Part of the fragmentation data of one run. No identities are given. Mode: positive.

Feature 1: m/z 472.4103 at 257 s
59.0621 30
100.1124 15
101.1213 8
236.0173 8
338.2302 12
338.2470 20
341.3083 20
370.2752 8
409.4070 47
412.2691 18
414.2761 11
437.3701 8
455.2467 8
472.4078 100

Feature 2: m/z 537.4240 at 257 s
59.0611 16
191.1087 9
195.0284 12
195.0424 13
238.9993 10
281.0534 11
282.0537 49
343.1960 10
416.0244 11
417.1880 8
433.0423 14
461.1945 26
479.2075 17
537.4318 100

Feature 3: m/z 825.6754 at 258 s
117.0906 4
175.1323 8
233.1748 7
291.2172 5
349.2565 3
541.3951 100
808.6489 38
825.6795 64

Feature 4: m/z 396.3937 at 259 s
57.0731 7
59.0622 33
71.0859 4
93.0671 4
113.1337 9
119.0707 5
149.0233 100
202.0450 4
232.9721 6
232.9833 5
249.0775 18
261.1503 20
361.2290 6
379.2103 41

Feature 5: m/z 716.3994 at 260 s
119.0863 31
184.0679 20
285.1651 12
431.2190 45
563.2781 9
563.3015 9
565.2835 11
565.3012 35
573.4058 26
594.1111 12
699.3584 100
699.3878 62
699.5176 16
699.5549 38

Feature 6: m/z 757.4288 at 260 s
59.0628 5
184.0714 3
195.0403 1
465.2878 1
478.2233 2
653.2219 1
653.3742 10
695.2148 4
697.3450 1
697.3915 3
697.4232 2
699.4019 1
757.4188 100

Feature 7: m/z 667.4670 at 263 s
59.0628 10
195.0387 22
237.0796 5
237.0904 5
279.0932 10
371.0534 8
473.1086 7
473.1577 11
547.4235 6
607.0599 4
634.3702 6
649.2383 5
650.4542 5
667.4636 100

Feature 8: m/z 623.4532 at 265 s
59.0625 12
195.0376 7
343.2187 3
371.0562 27
429.1122 4
429.2520 10
545.2870 3
561.2595 4
563.2068 9
563.4249 6
577.4691 3
606.4705 5
606.4913 4
623.4511 100

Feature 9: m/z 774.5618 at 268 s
184.0728 27
756.5501 56
774.5590 100

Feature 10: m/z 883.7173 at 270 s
117.0904 3
175.1322 7
233.1742 7
291.2159 4
349.2568 3
599.4340 100
866.6900 31
883.7156 76

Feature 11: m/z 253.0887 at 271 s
59.0628 43
88.9373 3
114.9531 2
116.9682 71
134.9789 6
152.9892 3
195.0360 100
253.0872 11

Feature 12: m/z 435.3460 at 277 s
97.0773 11
153.0627 14
195.0350 33
211.0904 11
221.1094 7
277.1857 25
314.9857 100
319.2232 18
365.2735 14
374.9609 14
375.0049 19
376.2787 19
417.3293 20
418.3260 5

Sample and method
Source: Homo sapiens
Method: positive mode QTOF
Material: fasted plasma
Clinical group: healthy control
Title: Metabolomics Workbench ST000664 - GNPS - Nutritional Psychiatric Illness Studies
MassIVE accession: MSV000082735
